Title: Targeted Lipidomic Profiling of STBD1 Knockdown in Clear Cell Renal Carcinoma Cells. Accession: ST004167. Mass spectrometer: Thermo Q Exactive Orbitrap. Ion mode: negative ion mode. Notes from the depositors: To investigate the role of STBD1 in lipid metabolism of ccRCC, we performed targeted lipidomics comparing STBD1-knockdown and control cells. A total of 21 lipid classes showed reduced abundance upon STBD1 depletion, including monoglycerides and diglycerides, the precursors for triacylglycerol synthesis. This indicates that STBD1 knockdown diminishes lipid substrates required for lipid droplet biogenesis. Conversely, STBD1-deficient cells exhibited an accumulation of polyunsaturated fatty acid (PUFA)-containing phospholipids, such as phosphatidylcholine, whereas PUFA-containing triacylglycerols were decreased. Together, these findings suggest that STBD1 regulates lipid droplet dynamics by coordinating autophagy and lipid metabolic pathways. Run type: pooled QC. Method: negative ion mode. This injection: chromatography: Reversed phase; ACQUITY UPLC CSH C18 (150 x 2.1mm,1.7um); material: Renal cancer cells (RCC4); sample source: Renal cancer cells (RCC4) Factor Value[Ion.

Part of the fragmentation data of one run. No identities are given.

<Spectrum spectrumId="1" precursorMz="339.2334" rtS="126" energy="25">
<peak_mz>95.972 101.062 120.014 163.112 339.233</peak_mz>
<int>50 51 49 125 999</int>
</Spectrum>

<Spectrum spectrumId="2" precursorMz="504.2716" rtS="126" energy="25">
<peak_mz>78.957 99.111 163.176 196.037 217.045 284.031 307.265 328.988 436.284</peak_mz>
<int>122 102 102 175 89 120 259 118 999</int>
</Spectrum>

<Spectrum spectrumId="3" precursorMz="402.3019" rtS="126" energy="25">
<peak_mz>149.060 275.014 311.712 334.306 340.301 402.301</peak_mz>
<int>621 255 275 278 507 999</int>
</Spectrum>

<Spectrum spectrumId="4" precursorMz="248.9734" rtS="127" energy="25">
<peak_mz>112.984 248.973</peak_mz>
<int>6 999</int>
</Spectrum>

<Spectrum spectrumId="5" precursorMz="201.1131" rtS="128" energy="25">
<peak_mz>75.007 83.049 99.924 100.924 115.919 139.112 148.837 157.086 183.103 201.113</peak_mz>
<int>88 47 999 62 72 137 55 66 100 715</int>
</Spectrum>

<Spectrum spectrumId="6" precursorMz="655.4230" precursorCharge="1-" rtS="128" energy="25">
<peak_mz>97.924 269.025 277.183 296.165 347.224 437.256 495.673 626.411 655.423</peak_mz>
<int>155 165 319 135 172 497 145 147 999</int>
</Spectrum>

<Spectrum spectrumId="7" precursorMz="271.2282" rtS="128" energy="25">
<peak_mz>80.931 180.375 211.256 271.228</peak_mz>
<int>185 161 157 999</int>
</Spectrum>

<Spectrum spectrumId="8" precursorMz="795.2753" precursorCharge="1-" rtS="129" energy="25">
<peak_mz>115.920 131.159 143.853 151.032 158.975 258.247 427.993 476.724</peak_mz>
<int>999 163 172 152 741 209 207 181</int>
</Spectrum>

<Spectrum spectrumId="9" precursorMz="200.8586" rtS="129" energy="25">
<peak_mz>75.007 97.028 99.924 115.920 139.112 156.895 183.103 200.859</peak_mz>
<int>25 13 182 31 45 18 11 999</int>
</Spectrum>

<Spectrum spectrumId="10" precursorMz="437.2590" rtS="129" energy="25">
<peak_mz>76.947 78.957 140.011 152.985 152.996 196.038 197.040 240.241 283.265</peak_mz>
<int>192 220 447 400 228 838 226 225 999</int>
</Spectrum>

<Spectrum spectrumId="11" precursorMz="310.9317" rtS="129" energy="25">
<peak_mz>80.955 174.955</peak_mz>
<int>92 999</int>
</Spectrum>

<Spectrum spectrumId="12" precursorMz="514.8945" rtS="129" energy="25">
<peak_mz>174.956 242.944 289.296</peak_mz>
<int>936 503 999</int>
</Spectrum>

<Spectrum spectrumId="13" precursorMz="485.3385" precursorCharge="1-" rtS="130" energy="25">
<peak_mz>288.293 321.084 374.045 485.339</peak_mz>
<int>999 67 75 288</int>
</Spectrum>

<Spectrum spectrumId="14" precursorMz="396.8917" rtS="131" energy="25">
<peak_mz>87.348 93.371 96.270 146.923 178.384 192.928 287.584 378.253</peak_mz>
<int>322 332 348 776 375 999 415 445</int>
</Spectrum>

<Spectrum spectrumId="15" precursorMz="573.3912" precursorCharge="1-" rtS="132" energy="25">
<peak_mz>192.783 288.292 390.980 513.370 535.818 542.616</peak_mz>
<int>95 999 88 853 96 101</int>
</Spectrum>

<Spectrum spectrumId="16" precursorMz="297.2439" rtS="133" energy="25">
<peak_mz>97.479 174.603 185.454 297.242</peak_mz>
<int>403 148 151 999</int>
</Spectrum>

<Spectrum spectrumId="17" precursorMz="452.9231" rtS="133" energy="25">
<peak_mz>76.275 85.113 97.477 112.984 146.930</peak_mz>
<int>335 297 378 999 315</int>
</Spectrum>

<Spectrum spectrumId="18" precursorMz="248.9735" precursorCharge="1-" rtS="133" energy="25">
<peak_mz>112.984 248.973</peak_mz>
<int>7 999</int>
</Spectrum>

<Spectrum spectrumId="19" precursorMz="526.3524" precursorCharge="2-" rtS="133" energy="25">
<peak_mz>75.339 97.480 120.823 141.235 279.767 466.331</peak_mz>
<int>181 292 167 170 170 999</int>
</Spectrum>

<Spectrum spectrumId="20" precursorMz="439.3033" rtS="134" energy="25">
<peak_mz>112.040 232.013 433.435 439.303</peak_mz>
<int>109 121 130 999</int>
</Spectrum>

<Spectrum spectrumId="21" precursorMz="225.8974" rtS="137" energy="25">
<peak_mz>99.924 123.901 141.912 159.826 168.809 180.053</peak_mz>
<int>327 999 864 310 332 270</int>
</Spectrum>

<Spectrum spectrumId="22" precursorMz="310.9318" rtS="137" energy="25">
<peak_mz>158.971 174.955 258.945</peak_mz>
<int>99 999 105</int>
</Spectrum>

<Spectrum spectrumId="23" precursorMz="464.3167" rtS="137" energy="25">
<peak_mz>200.985 305.081 380.091 403.263 464.315</peak_mz>
<int>82 84 80 132 999</int>
</Spectrum>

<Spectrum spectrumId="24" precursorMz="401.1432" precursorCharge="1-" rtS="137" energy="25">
<peak_mz>93.880 99.924 116.926 401.142</peak_mz>
<int>610 939 682 999</int>
</Spectrum>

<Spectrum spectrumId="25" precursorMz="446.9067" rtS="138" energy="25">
<peak_mz>97.211 97.480 153.760 174.955 185.649 236.667 242.944 300.577</peak_mz>
<int>218 441 256 999 209 228 620 286</int>
</Spectrum>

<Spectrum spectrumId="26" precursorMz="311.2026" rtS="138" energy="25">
<peak_mz>174.955 205.107 216.857</peak_mz>
<int>999 114 132</int>
</Spectrum>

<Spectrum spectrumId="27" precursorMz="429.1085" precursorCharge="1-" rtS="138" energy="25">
<peak_mz>91.021 97.476 97.482 131.177 146.879 154.643 210.658 413.078</peak_mz>
<int>999 462 181 142 133 145 133 301</int>
</Spectrum>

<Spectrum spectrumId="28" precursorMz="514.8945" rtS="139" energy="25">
<peak_mz>118.994 144.117 174.956 232.093 242.943 289.298 458.022</peak_mz>
<int>324 327 999 286 911 332 318</int>
</Spectrum>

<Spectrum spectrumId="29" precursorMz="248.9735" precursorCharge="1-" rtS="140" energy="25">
<peak_mz>112.984 248.973</peak_mz>
<int>7 999</int>
</Spectrum>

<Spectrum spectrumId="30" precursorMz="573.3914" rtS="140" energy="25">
<peak_mz>177.989 288.293 328.050 387.003 513.370</peak_mz>
<int>137 999 140 156 702</int>
</Spectrum>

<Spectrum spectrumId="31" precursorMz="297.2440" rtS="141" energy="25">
<peak_mz>82.972 172.919 297.243</peak_mz>
<int>121 170 999</int>
</Spectrum>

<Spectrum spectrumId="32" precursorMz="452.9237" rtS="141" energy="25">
<peak_mz>82.234 97.477 97.482 112.984 160.767 180.972 368.289</peak_mz>
<int>253 584 347 999 361 349 327</int>
</Spectrum>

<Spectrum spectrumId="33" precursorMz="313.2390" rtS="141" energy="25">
<peak_mz>75.007 100.076 144.922 248.972 313.240</peak_mz>
<int>999 311 399 421 658</int>
</Spectrum>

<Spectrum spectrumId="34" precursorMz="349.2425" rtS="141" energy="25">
<peak_mz>208.140 217.809 248.973 349.242</peak_mz>
<int>166 146 227 999</int>
</Spectrum>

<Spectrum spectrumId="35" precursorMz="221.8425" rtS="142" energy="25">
<peak_mz>154.062 162.838 185.872 188.100 221.842</peak_mz>
<int>89 121 90 68 999</int>
</Spectrum>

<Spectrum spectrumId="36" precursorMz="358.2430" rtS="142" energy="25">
<peak_mz>75.907 115.966 130.031 155.863</peak_mz>
<int>833 937 999 884</int>
</Spectrum>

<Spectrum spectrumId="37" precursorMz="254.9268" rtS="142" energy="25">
<peak_mz>186.940</peak_mz>
<int>999</int>
</Spectrum>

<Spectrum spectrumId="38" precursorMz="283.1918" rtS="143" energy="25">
<peak_mz>97.479 218.436 283.194</peak_mz>
<int>721 439 999</int>
</Spectrum>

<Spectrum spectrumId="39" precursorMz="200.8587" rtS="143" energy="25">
<peak_mz>75.007 99.925 115.919 139.112 157.087 183.103 183.805 200.859</peak_mz>
<int>22 158 22 41 16 13 11 999</int>
</Spectrum>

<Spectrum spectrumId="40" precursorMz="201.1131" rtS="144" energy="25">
<peak_mz>97.028 99.924 115.919 116.928 139.112 157.086 201.113</peak_mz>
<int>95 963 98 93 247 191 999</int>
</Spectrum>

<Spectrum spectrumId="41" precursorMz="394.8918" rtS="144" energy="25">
<peak_mz>78.197 79.504 102.751 119.619 146.938 166.648 190.928</peak_mz>
<int>410 347 395 349 608 371 999</int>
</Spectrum>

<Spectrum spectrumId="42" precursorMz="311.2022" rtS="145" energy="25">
<peak_mz>102.132 142.034 146.960 174.955 208.138</peak_mz>
<int>72 70 86 999 75</int>
</Spectrum>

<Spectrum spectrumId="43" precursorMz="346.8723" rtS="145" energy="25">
<peak_mz>158.990 174.869 248.973 305.081</peak_mz>
<int>522 440 999 436</int>
</Spectrum>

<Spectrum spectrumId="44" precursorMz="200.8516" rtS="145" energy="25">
<peak_mz>85.113 99.924 118.019 139.113 143.106 166.813 183.067 183.101</peak_mz>
<int>81 999 79 293 80 82 100 194</int>
</Spectrum>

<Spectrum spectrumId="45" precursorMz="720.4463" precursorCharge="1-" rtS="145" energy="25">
<peak_mz>97.915 175.998 218.258 466.172 575.768 704.884</peak_mz>
<int>297 258 247 281 999 275</int>
</Spectrum>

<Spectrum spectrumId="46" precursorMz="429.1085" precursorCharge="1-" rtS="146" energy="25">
<peak_mz>91.021 113.978 170.915 413.078 427.284</peak_mz>
<int>999 187 147 415 147</int>
</Spectrum>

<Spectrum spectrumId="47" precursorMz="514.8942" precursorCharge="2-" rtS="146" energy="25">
<peak_mz>92.283 97.476 97.482 174.956 242.943 255.808 310.928 718.491</peak_mz>
<int>287 311 332 999 718 272 345 332</int>
</Spectrum>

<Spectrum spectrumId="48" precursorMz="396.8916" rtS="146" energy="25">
<peak_mz>144.018 146.922 157.180 157.193 192.929 198.006 202.814 251.120</peak_mz>
<int>294 999 335 277 951 326 303 335</int>
</Spectrum>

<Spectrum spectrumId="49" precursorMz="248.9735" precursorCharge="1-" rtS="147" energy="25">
<peak_mz>112.984 248.973</peak_mz>
<int>7 999</int>
</Spectrum>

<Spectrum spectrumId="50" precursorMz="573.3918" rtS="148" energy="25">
<peak_mz>97.479 100.263 115.622 187.610 426.496 513.367</peak_mz>
<int>999 297 286 302 307 529</int>
</Spectrum>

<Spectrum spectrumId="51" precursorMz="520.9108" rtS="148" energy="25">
<peak_mz>112.984 158.975 162.104 180.972 248.959 267.074 303.810 329.360 370.108</peak_mz>
<int>999 465 394 400 482 425 485 409 400</int>
</Spectrum>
